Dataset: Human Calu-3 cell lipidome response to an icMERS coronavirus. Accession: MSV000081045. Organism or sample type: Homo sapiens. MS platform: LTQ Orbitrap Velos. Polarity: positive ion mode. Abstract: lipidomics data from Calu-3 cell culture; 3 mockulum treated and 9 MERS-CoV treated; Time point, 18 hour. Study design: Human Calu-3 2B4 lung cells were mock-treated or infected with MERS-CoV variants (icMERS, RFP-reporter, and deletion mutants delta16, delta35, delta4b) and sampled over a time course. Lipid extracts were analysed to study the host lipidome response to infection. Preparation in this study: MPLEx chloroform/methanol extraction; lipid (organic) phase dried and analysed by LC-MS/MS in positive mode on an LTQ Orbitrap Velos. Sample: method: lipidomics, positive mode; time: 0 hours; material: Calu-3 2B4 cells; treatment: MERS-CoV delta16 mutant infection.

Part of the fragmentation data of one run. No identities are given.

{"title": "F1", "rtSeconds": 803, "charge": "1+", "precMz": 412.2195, "ions": [[313.1718, 96], [355.1571, 359], [356.1379, 999], [369.1809, 144]]}

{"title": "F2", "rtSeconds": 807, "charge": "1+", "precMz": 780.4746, "ions": [[374.2083, 256], [389.2869, 143], [390.3161, 999], [391.1784, 155], [392.1705, 141], [528.3688, 146], [641.0629, 140], [680.9000, 166], [683.1578, 163], [696.1907, 140], [697.0476, 156], [704.4884, 126], [719.3839, 160], [721.8735, 178], [723.3409, 359], [736.9109, 276], [739.2355, 218], [745.4610, 208], [750.7239, 146], [763.4399, 297], [764.5063, 235], [765.3221, 130]]}

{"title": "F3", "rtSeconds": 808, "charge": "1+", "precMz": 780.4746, "ions": [[175.1123, 304], [390.3856, 220], [391.3955, 409], [412.4786, 224], [595.7877, 234], [608.5773, 248], [634.9254, 336], [659.0880, 276], [667.5963, 192], [675.3250, 182], [676.6962, 188], [695.3776, 263], [696.3694, 520], [718.1146, 231], [720.7388, 369], [721.4834, 190], [729.0342, 186], [735.9955, 399], [737.1635, 348], [745.5394, 396], [762.8455, 598], [763.6050, 999]]}

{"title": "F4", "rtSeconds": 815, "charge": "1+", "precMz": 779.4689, "ions": [[402.3794, 127], [416.3292, 168], [593.7797, 181], [594.7961, 579], [639.5329, 153], [646.4959, 178], [676.5380, 145], [681.7286, 155], [694.5082, 964], [697.7252, 165], [705.8376, 175], [717.3648, 281], [719.5801, 506], [735.3732, 185], [736.4560, 289], [737.4130, 159], [743.6108, 281], [748.5856, 159], [753.9027, 192], [757.8973, 229], [761.5283, 999], [762.5400, 184]]}

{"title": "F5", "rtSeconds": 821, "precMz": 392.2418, "ions": [[306.1812, 291], [307.1848, 999], [308.1875, 485], [363.2464, 26], [392.2448, 873]]}

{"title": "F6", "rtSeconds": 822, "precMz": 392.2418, "ions": [[223.1122, 21], [224.1437, 31], [289.2354, 51], [290.2463, 26], [306.2868, 293], [307.2486, 999], [308.1993, 414], [309.1685, 40], [363.3118, 59], [374.3063, 190]]}

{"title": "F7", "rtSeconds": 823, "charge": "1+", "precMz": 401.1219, "ions": [[199.0150, 166], [199.9908, 91], [201.0199, 58], [299.1396, 479], [300.1354, 999], [301.1501, 475], [383.2609, 46]]}

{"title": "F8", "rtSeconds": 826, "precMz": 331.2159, "ions": [[148.9525, 89], [163.1623, 81], [189.1118, 54], [203.2171, 62], [207.1646, 68], [209.1638, 72], [217.2055, 75], [253.0055, 138], [254.7617, 117], [257.2901, 54], [261.2292, 49], [269.2216, 65], [271.3094, 109], [275.2023, 242], [285.3210, 135], [287.3211, 304], [289.2924, 58], [295.2504, 394], [299.2038, 78], [303.2793, 122], [313.2754, 999], [314.3554, 130]]}

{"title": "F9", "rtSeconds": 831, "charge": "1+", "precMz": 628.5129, "ions": [[377.2946, 30], [474.4769, 110], [489.4118, 95], [516.4733, 999], [517.4786, 140], [543.5400, 36], [555.5731, 20], [610.6656, 32], [611.5884, 104], [613.5725, 37]]}

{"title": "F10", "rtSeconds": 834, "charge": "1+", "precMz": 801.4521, "ions": [[313.1519, 73], [355.1503, 354], [356.1585, 383], [412.2205, 999]]}

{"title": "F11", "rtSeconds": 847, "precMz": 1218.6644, "ions": [[401.2270, 63], [529.2950, 65], [583.4056, 27], [601.3125, 101], [729.4168, 74], [783.6306, 27], [801.5306, 124], [929.4625, 67], [983.6437, 22], [1001.4948, 122], [1111.5073, 37], [1128.6632, 23], [1129.5769, 176], [1183.7487, 40], [1201.6151, 999]]}

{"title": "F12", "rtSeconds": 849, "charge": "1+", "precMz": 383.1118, "ions": [[149.0085, 335], [211.1275, 98], [249.1523, 114], [251.2156, 122], [255.1682, 82], [261.1634, 191], [267.2267, 94], [269.0508, 122], [271.1761, 114], [281.2235, 85], [283.2639, 96], [296.9920, 631], [301.2277, 107], [305.2921, 77], [309.1535, 230], [322.6950, 90], [323.3198, 296], [325.2734, 155], [327.2318, 221], [337.2658, 110], [347.1312, 151], [365.2636, 999]]}

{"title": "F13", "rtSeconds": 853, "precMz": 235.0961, "ions": [[69.0534, 95], [95.0608, 76], [97.0607, 147], [109.0936, 99], [113.1108, 224], [123.0634, 205], [134.9888, 176], [137.0594, 248], [149.0758, 111], [150.9933, 476], [161.1054, 70], [163.1581, 192], [164.1371, 120], [165.1183, 550], [175.1257, 80], [177.0854, 201], [179.0772, 342], [189.1149, 95], [191.1087, 72], [193.0620, 474], [207.1647, 175], [217.0724, 999]]}

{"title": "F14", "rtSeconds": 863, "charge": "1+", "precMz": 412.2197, "ions": [[257.0900, 40], [313.1527, 219], [328.1638, 24], [355.1505, 999], [356.1584, 789], [369.2153, 48], [412.2208, 783]]}

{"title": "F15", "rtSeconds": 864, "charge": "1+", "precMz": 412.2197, "ions": [[313.1737, 91], [355.2132, 385], [356.1918, 999], [369.2380, 142]]}

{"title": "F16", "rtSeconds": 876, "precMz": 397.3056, "ions": [[128.9533, 214], [135.0803, 178], [149.0596, 653], [149.0954, 86], [163.1119, 610], [177.1277, 119], [177.9339, 68], [204.7899, 65], [239.1402, 63], [257.1539, 230], [275.1633, 90], [307.1721, 132], [309.1496, 92], [309.2410, 118], [310.1585, 165], [323.1639, 86], [337.2059, 69], [361.2152, 110], [364.4186, 69], [369.2396, 102], [379.2267, 999], [380.3475, 59]]}

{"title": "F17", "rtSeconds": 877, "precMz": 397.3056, "ions": [[137.0437, 35], [149.1315, 51], [163.0769, 123], [191.1575, 35], [203.2232, 69], [207.0963, 39], [209.2358, 36], [219.2198, 43], [231.2559, 34], [255.0894, 33], [257.2737, 48], [309.3019, 81], [323.3916, 75], [337.2162, 239], [339.3391, 76], [341.1586, 52], [351.4012, 52], [361.4087, 121], [369.3610, 78], [378.4471, 68], [379.3337, 999], [380.3122, 131]]}

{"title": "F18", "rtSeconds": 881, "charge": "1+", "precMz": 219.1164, "ions": [[91.0913, 999], [107.1235, 30], [109.0929, 54], [121.0521, 206], [123.1155, 103], [130.9250, 79], [135.0592, 314], [137.1064, 56], [141.0524, 451], [145.1316, 100], [147.0155, 57], [149.0421, 397], [159.0454, 72], [161.0466, 112], [163.1606, 390], [173.0783, 166], [175.1476, 58], [177.1196, 247], [178.0047, 324], [191.0120, 152], [201.1411, 761], [202.1599, 73]]}

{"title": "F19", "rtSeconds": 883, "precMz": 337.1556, "ions": [[108.9981, 43], [137.0578, 37], [151.1134, 37], [153.0641, 42], [163.0709, 38], [179.0857, 33], [191.1833, 101], [193.0904, 40], [195.1754, 33], [207.1562, 39], [209.0973, 51], [223.1391, 32], [251.2329, 34], [263.1409, 45], [277.2019, 53], [279.2721, 43], [281.1592, 98], [283.2354, 50], [291.2054, 48], [301.2048, 181], [318.3067, 31], [319.2350, 999]]}

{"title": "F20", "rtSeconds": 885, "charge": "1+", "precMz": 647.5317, "ions": [[140.1016, 51], [396.3477, 44], [471.5033, 27], [508.4982, 761], [526.6035, 99], [534.5280, 53], [535.4835, 999], [536.4425, 46], [600.6454, 359], [629.6092, 111], [630.5363, 21]]}

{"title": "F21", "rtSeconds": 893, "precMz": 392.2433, "ions": [[142.9993, 20], [207.1108, 19], [289.1783, 42], [290.1823, 131], [306.1813, 194], [307.1848, 601], [308.1970, 894], [374.2437, 467], [392.2487, 999]]}

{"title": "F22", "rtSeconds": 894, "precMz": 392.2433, "ions": [[149.0206, 51], [289.2161, 32], [290.1649, 104], [306.1806, 46], [307.2013, 185], [308.1953, 307], [309.2816, 21], [374.2582, 999], [375.2960, 28]]}

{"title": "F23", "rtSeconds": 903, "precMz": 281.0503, "ions": [[95.1003, 36], [109.0332, 53], [123.0593, 51], [137.0281, 59], [149.1008, 46], [151.0838, 50], [165.0251, 62], [169.1389, 49], [179.1646, 50], [183.1151, 36], [197.1516, 50], [207.1901, 38], [211.1475, 50], [221.1581, 74], [223.1456, 174], [225.1781, 75], [235.2321, 67], [239.1444, 64], [245.1469, 451], [262.2718, 90], [263.1809, 999], [264.1940, 85]]}

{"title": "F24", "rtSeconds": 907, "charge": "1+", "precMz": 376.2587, "ions": [[209.1581, 198], [210.1590, 65], [234.1902, 67], [235.2390, 45], [247.0695, 56], [255.2061, 203], [256.2815, 485], [257.2664, 40], [270.1740, 42], [275.2993, 51], [292.2455, 118], [293.1935, 999], [294.2780, 83], [302.2714, 525], [303.1918, 86], [320.3007, 54], [332.2349, 82], [341.2804, 66], [357.4383, 125], [358.3752, 980], [359.2810, 372], [360.1202, 78]]}

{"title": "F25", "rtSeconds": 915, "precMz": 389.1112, "ions": [[128.9538, 999], [149.0601, 816], [206.9790, 691], [228.9756, 315], [329.2522, 432], [354.0925, 394], [371.2873, 685]]}

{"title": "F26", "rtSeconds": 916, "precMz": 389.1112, "ions": [[123.0615, 107], [165.1693, 79], [215.1775, 79], [249.2829, 91], [255.2251, 122], [259.1447, 76], [267.2526, 91], [269.2586, 113], [291.2938, 115], [297.2147, 107], [315.1550, 125], [329.0188, 162], [331.2119, 93], [333.0689, 253], [343.3223, 73], [345.1913, 208], [353.3641, 148], [357.3685, 137], [361.3588, 166], [370.3048, 197], [371.3062, 999], [372.3006, 426]]}

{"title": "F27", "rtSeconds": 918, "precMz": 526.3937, "ions": [[227.1543, 251], [385.3032, 444], [508.3591, 86], [509.4207, 999]]}

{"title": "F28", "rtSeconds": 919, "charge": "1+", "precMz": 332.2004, "ions": [[135.0013, 129], [149.0826, 201], [177.1298, 137], [191.1990, 195], [209.1859, 208], [212.2292, 161], [219.1324, 186], [233.2179, 143], [246.9977, 179], [248.1262, 180], [254.2391, 123], [258.2198, 125], [271.3392, 159], [274.2281, 131], [275.1844, 157], [276.2174, 138], [297.2842, 241], [300.2247, 181], [304.3138, 136], [313.2737, 534], [314.1809, 999], [315.1689, 748]]}

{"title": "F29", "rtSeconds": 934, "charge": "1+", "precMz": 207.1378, "ions": [[57.0776, 117], [85.0464, 167], [91.0251, 332], [109.0527, 383], [123.0354, 558], [125.0908, 79], [128.9751, 646], [133.0367, 164], [135.1021, 108], [137.1336, 718], [138.1766, 90], [147.1301, 98], [150.0084, 76], [151.0857, 308], [161.0468, 147], [162.9572, 113], [163.8633, 83], [165.1163, 425], [166.0107, 403], [179.1852, 305], [189.1646, 999], [192.0486, 80]]}

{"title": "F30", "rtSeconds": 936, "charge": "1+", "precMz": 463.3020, "ions": [[128.9534, 71], [149.0598, 44], [149.8481, 28], [164.9211, 50], [169.8649, 27], [277.1507, 26], [282.2795, 67], [283.2822, 117], [283.8940, 31], [291.1943, 68], [303.1817, 336], [365.2090, 30], [375.2522, 261], [376.2607, 59], [397.3089, 30], [463.3023, 999]]}

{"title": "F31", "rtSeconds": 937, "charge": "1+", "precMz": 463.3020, "ions": [[186.0621, 21], [265.3285, 21], [283.3300, 35], [376.2619, 33], [403.3757, 66], [405.3024, 999], [444.3860, 107], [445.3623, 296], [446.3460, 129], [454.8907, 111]]}

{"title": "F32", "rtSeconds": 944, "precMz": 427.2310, "ions": [[110.9820, 118], [129.0065, 153], [185.0504, 187], [269.1655, 999], [271.0923, 443], [287.2712, 245], [297.1379, 132], [313.2122, 454], [315.2224, 297], [327.2338, 398], [328.1901, 117], [340.2536, 471], [341.1249, 110], [353.2443, 161], [354.2025, 238], [366.2488, 219], [367.2967, 170], [370.2501, 121], [371.1637, 854], [392.3754, 138], [409.3568, 602], [410.3508, 205]]}

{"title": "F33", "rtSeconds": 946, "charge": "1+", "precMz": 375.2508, "ions": [[207.1368, 44], [255.2318, 28], [259.1445, 46], [274.1677, 64], [291.1943, 999], [318.1810, 81], [332.2335, 31], [375.2516, 676]]}

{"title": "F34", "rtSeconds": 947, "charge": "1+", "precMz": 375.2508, "ions": [[217.0880, 48], [232.1347, 33], [255.2492, 44], [259.1087, 277], [274.1505, 627], [275.1862, 22], [289.9333, 26], [291.1616, 999], [292.2228, 93], [293.2088, 63], [301.1726, 36], [302.2653, 43], [317.2323, 159], [318.1802, 152], [319.3279, 23], [331.3143, 53], [332.3156, 20], [333.3109, 20], [339.3005, 24], [357.2211, 142], [358.2872, 72], [359.1460, 22]]}

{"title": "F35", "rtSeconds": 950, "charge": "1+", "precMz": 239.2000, "ions": [[95.0853, 199], [109.1011, 379], [113.0597, 371], [116.9680, 82], [123.0806, 165], [123.1168, 368], [125.0965, 79], [127.0752, 125], [137.0963, 239], [137.1325, 290], [141.0914, 92], [151.1120, 204], [151.1482, 79], [155.1069, 236], [165.1278, 152], [182.1539, 189], [183.1378, 162], [193.1953, 492], [197.0410, 101], [203.1797, 159], [221.1899, 588], [239.1983, 999]]}

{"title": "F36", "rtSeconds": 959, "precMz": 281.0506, "ions": [[109.1433, 39], [123.0639, 82], [137.1364, 34], [149.1701, 30], [151.1152, 41], [155.1442, 65], [161.1255, 33], [163.0911, 45], [165.1445, 34], [169.1481, 30], [179.1717, 33], [205.2171, 37], [221.1091, 47], [223.2409, 101], [225.2090, 32], [235.2028, 88], [239.1559, 45], [245.2429, 368], [246.2751, 35], [262.2470, 48], [263.2218, 999], [264.2051, 103]]}

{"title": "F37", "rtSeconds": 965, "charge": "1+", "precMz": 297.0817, "ions": [[91.0539, 23], [109.1250, 24], [137.0153, 23], [141.0783, 54], [151.0871, 26], [167.1473, 30], [169.0929, 27], [175.0986, 23], [181.1243, 127], [193.0909, 36], [205.1013, 99], [209.1212, 24], [219.0513, 848], [219.9200, 33], [237.1703, 33], [243.2050, 22], [251.2717, 48], [261.2143, 82], [269.2542, 24], [279.1775, 999], [280.2676, 70], [281.0305, 663]]}

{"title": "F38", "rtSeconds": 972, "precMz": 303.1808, "ions": [[135.0646, 166], [149.0661, 135], [163.1474, 59], [177.2156, 64], [181.1991, 64], [191.1954, 78], [201.1918, 51], [205.2530, 42], [215.2011, 68], [217.1505, 39], [219.1238, 244], [221.1904, 43], [229.2392, 114], [233.1651, 46], [243.1971, 60], [245.2726, 75], [247.1270, 351], [257.2717, 111], [261.2191, 60], [275.1795, 93], [285.2266, 999], [286.1805, 50]]}

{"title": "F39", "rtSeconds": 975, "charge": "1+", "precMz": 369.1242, "ions": [[161.0674, 61], [183.1092, 58], [211.2121, 60], [235.1525, 73], [239.2587, 70], [247.2361, 135], [267.2676, 60], [281.2916, 91], [285.1319, 56], [287.2235, 117], [291.1672, 753], [295.2590, 86], [299.2253, 56], [309.2381, 149], [313.1805, 394], [323.3514, 103], [327.2063, 999], [333.2817, 98], [341.3293, 60], [350.3263, 343], [351.3087, 919], [352.2998, 173]]}

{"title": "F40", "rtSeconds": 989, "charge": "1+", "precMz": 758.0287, "ions": [[184.0571, 250], [281.1422, 718], [340.0863, 914], [415.3658, 263], [429.2828, 350], [439.3483, 157], [503.1892, 474], [504.5156, 143], [617.6150, 169], [618.7545, 150], [655.4474, 170], [657.7512, 228], [660.3796, 206], [673.3317, 519], [697.6022, 199], [698.5576, 292], [714.4463, 196], [722.4303, 199], [723.5970, 317], [739.6754, 350], [740.6302, 701], [741.4642, 999]]}

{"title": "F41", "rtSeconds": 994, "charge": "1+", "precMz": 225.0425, "ions": [[95.0978, 37], [109.0810, 35], [111.1220, 43], [113.1150, 59], [123.1585, 72], [124.0773, 26], [137.0783, 30], [141.1064, 23], [151.1151, 47], [165.1548, 48], [167.1675, 79], [169.1059, 22], [179.1829, 31], [183.2007, 37], [184.0335, 30], [189.1140, 73], [195.1537, 27], [197.1377, 48], [207.1103, 691], [207.9964, 79], [208.9952, 999], [210.9106, 178]]}

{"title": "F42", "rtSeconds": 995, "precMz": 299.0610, "ions": [[95.0856, 46], [109.1010, 28], [135.0804, 31], [135.1169, 91], [149.0595, 63], [215.1070, 20], [215.1409, 23], [239.2391, 31], [241.1567, 23], [243.1388, 38], [253.1948, 59], [254.2475, 66], [257.1552, 22], [270.2793, 999], [271.2826, 369], [281.1909, 39], [281.2471, 25], [282.1407, 23]]}

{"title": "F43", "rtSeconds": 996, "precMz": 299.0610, "ions": [[135.0871, 76], [143.0435, 32], [159.0672, 40], [165.1066, 55], [199.1116, 56], [211.1977, 31], [221.1113, 45], [225.1426, 40], [239.2169, 67], [240.2130, 39], [241.1986, 32], [243.1401, 85], [245.2854, 49], [253.2442, 176], [263.2316, 160], [265.2234, 31], [270.2607, 962], [271.2858, 477], [280.2678, 91], [281.2747, 752], [282.2936, 234], [283.0468, 999]]}

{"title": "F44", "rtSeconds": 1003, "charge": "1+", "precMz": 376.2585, "ions": [[149.0441, 43], [209.1720, 136], [223.2278, 40], [270.2428, 45], [271.2280, 54], [275.2698, 49], [292.2415, 122], [293.2019, 738], [294.1637, 79], [302.3159, 310], [313.2736, 39], [317.1661, 38], [318.2542, 40], [319.3140, 50], [320.3698, 59], [334.2833, 99], [340.3693, 66], [341.3344, 37], [357.3079, 62], [358.2661, 999], [359.2259, 354], [360.3159, 71]]}

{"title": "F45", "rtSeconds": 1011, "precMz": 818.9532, "ions": [[101.0594, 150], [111.0439, 470], [129.0546, 379], [147.0650, 73], [183.1017, 441], [192.1069, 41], [201.1121, 999], [202.1158, 78], [227.2004, 85], [228.1355, 317], [255.1586, 196], [273.1690, 43], [311.1493, 69], [328.1884, 217], [328.6889, 63], [329.1595, 159], [383.2061, 79], [401.2165, 479], [402.2190, 42], [511.2580, 29], [529.2646, 46], [601.3181, 65]]}

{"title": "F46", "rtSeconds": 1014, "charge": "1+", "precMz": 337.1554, "ions": [[108.9370, 27], [135.0488, 45], [137.1481, 26], [151.1089, 41], [189.1196, 26], [191.1376, 70], [197.2499, 24], [211.2105, 28], [215.1721, 24], [237.2175, 28], [263.1829, 41], [265.1326, 26], [277.2212, 117], [279.1843, 90], [281.1706, 93], [291.2651, 68], [295.2380, 42], [301.2458, 139], [305.2896, 27], [309.3272, 24], [319.2286, 999], [320.3455, 41]]}

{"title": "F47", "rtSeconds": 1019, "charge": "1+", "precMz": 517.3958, "ions": [[362.2658, 24], [363.2744, 113], [364.2822, 30], [388.2817, 80], [390.2985, 30], [431.3368, 999], [444.3447, 25], [461.3345, 90], [487.3992, 113], [517.3974, 936]]}

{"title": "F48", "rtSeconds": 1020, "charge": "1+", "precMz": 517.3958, "ions": [[362.4074, 61], [363.3168, 45], [364.3195, 201], [388.3252, 33], [390.3561, 51], [430.4461, 36], [431.4078, 999], [461.4138, 222], [487.4612, 385], [499.4238, 48], [500.4861, 30]]}

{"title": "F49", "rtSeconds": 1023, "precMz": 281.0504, "ions": [[81.0537, 33], [95.0773, 34], [123.0310, 50], [137.0715, 39], [149.1203, 35], [151.0693, 34], [155.1047, 27], [161.1072, 31], [165.1443, 27], [169.1136, 29], [179.1248, 30], [189.2108, 31], [221.1942, 30], [223.2317, 102], [225.1588, 53], [235.2401, 53], [239.2327, 46], [245.2506, 306], [246.1686, 33], [262.2990, 32], [263.2166, 999], [264.2095, 68]]}

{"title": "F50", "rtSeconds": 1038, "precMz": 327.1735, "ions": [[105.0618, 71], [123.0425, 57], [149.0581, 78], [169.0978, 60], [174.9902, 77], [205.1081, 125], [207.0597, 999], [221.1363, 45], [223.1766, 64], [225.0817, 123], [231.1078, 56], [233.2177, 53], [243.1541, 49], [249.1425, 170], [250.9802, 380], [267.2319, 153], [271.2201, 51], [284.2892, 487], [285.2539, 222], [291.3383, 60], [309.2361, 765], [310.1961, 80]]}

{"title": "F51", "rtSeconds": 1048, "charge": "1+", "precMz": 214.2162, "ions": [[85.1054, 129], [88.0046, 172], [99.0469, 202], [113.0990, 248], [114.1436, 240], [122.1643, 90], [125.1244, 156], [128.1374, 169], [141.0708, 98], [144.1804, 114], [152.0619, 91], [157.0411, 490], [158.0154, 742], [161.1104, 276], [168.1775, 227], [172.1346, 552], [172.9930, 253], [179.1355, 434], [185.1441, 91], [186.0289, 252], [196.1137, 999], [197.0881, 798]]}

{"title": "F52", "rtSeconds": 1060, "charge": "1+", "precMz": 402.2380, "ions": [[217.1733, 129], [272.1230, 67], [283.2851, 247], [301.2932, 75], [302.3307, 80], [312.3718, 108], [318.2337, 962], [319.2364, 73], [330.2634, 93], [342.1142, 539], [343.3775, 254], [344.2361, 124], [346.2383, 96], [356.2673, 71], [360.3549, 111], [365.2747, 127], [366.3819, 175], [367.3090, 88], [383.4008, 362], [384.3244, 999], [385.3015, 616], [393.4709, 155]]}

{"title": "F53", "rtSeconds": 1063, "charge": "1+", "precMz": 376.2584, "ions": [[209.1907, 156], [222.1776, 48], [274.2229, 41], [275.1266, 85], [279.2444, 40], [289.3203, 42], [292.2905, 94], [293.1827, 840], [294.1509, 112], [302.2455, 392], [303.2609, 92], [316.3371, 40], [317.1711, 68], [318.3090, 44], [320.3607, 99], [334.2961, 68], [341.2988, 93], [348.3010, 72], [349.3537, 38], [357.3357, 68], [358.3462, 999], [359.3506, 402]]}

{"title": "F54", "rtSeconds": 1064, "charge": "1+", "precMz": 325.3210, "ions": [[123.0254, 34], [138.0520, 50], [153.0806, 36], [181.1467, 53], [183.0667, 51], [205.1006, 61], [221.1354, 36], [241.1948, 34], [251.2161, 36], [265.0475, 77], [267.1845, 79], [268.1751, 128], [269.2264, 43], [279.2276, 72], [280.2417, 37], [281.1825, 39], [283.2179, 42], [284.3117, 259], [289.2922, 105], [297.3495, 107], [307.2386, 999], [308.2685, 89]]}

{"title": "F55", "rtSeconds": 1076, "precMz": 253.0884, "ions": [[59.0491, 61], [82.9946, 55], [95.0946, 68], [97.1162, 70], [108.9953, 56], [111.0754, 65], [123.0589, 99], [137.0577, 96], [139.0487, 42], [141.1168, 43], [151.1132, 106], [165.1251, 73], [169.0911, 52], [179.1508, 89], [192.9861, 137], [194.9720, 153], [196.0049, 54], [197.1332, 56], [207.2186, 119], [211.0591, 221], [217.2202, 103], [235.1783, 999]]}

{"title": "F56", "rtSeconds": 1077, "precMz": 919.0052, "ions": [[401.3425, 456], [418.3353, 324], [601.4512, 300], [618.3159, 183], [710.1697, 348], [711.0871, 211], [784.2406, 189], [801.3297, 252], [802.3007, 259], [810.6742, 262], [831.6169, 999], [832.7513, 476], [834.1378, 232], [856.8438, 194], [865.3369, 256], [873.9598, 340], [874.7495, 455], [892.7888, 330], [900.7263, 313], [901.5862, 852], [902.5134, 390], [910.0328, 142]]}

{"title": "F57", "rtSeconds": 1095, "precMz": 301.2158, "ions": [[135.0459, 42], [149.0025, 363], [163.0404, 65], [175.1226, 68], [179.2039, 57], [187.1355, 37], [189.1510, 56], [191.0321, 45], [201.1340, 43], [203.1682, 58], [215.1598, 53], [217.1180, 192], [227.1682, 89], [229.1933, 41], [231.2557, 81], [241.2950, 77], [243.2263, 119], [245.1607, 159], [255.2330, 106], [273.3200, 75], [283.2292, 999], [284.3012, 77]]}

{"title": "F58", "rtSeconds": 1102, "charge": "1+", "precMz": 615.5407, "ions": [[140.1436, 200], [141.1472, 5], [348.2868, 12], [364.2823, 18], [390.2973, 7], [460.4125, 56], [461.4170, 7], [475.4000, 16], [476.4071, 96], [486.4268, 10], [501.4153, 11], [502.4195, 52], [503.4181, 106], [615.5427, 999]]}

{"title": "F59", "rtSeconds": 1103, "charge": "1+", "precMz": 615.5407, "ions": [[139.9973, 40], [364.3149, 42], [460.4500, 88], [475.4335, 88], [476.4318, 363], [477.4404, 48], [486.4882, 24], [501.4586, 20], [502.4245, 238], [503.4153, 999], [504.3926, 137], [557.4837, 29], [597.3246, 22], [598.5017, 75]]}

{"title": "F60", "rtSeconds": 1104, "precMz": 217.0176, "ions": [[95.0955, 92], [107.0553, 34], [109.1322, 54], [111.0748, 46], [123.1063, 31], [129.0079, 35], [132.1035, 32], [133.1539, 44], [135.0283, 83], [147.1382, 97], [149.1029, 86], [155.0839, 546], [157.0562, 999], [159.0016, 56], [161.0565, 211], [173.1230, 601], [175.1177, 191], [175.9998, 152], [189.2196, 190], [198.2378, 88], [199.1228, 802], [200.1463, 91]]}

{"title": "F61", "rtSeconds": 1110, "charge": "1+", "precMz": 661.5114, "ions": [[139.9988, 172], [335.3408, 121], [417.5046, 158], [419.4044, 135], [459.4349, 132], [461.2306, 112], [474.4440, 351], [492.5550, 140], [506.4727, 115], [508.4533, 513], [518.3990, 915], [522.5019, 777], [543.6117, 126], [549.4831, 999], [556.5029, 191], [557.4832, 131], [575.4825, 180], [598.5968, 122], [603.6758, 300], [614.5443, 128], [629.7054, 186], [643.6478, 260]]}

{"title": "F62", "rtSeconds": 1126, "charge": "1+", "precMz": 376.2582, "ions": [[123.1449, 60], [124.0610, 44], [163.1538, 48], [193.1451, 46], [205.1781, 42], [209.2238, 130], [257.2538, 41], [259.2763, 48], [292.3011, 39], [293.1957, 791], [294.2066, 116], [300.3185, 44], [302.2264, 317], [303.3350, 83], [316.2656, 74], [318.3298, 55], [333.2104, 41], [340.4115, 97], [358.1551, 999], [359.1935, 461], [361.3401, 79], [367.8583, 39]]}

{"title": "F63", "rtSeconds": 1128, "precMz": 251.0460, "ions": [[81.0501, 71], [109.0776, 68], [123.0229, 183], [137.1138, 62], [149.1066, 134], [151.0836, 80], [153.1379, 85], [163.1318, 79], [165.1414, 65], [167.1489, 145], [174.9724, 104], [177.1342, 70], [181.0815, 83], [191.0905, 94], [193.1110, 162], [205.1911, 50], [207.1328, 63], [209.1154, 72], [215.1609, 107], [223.1524, 61], [232.1684, 122], [233.1430, 999]]}
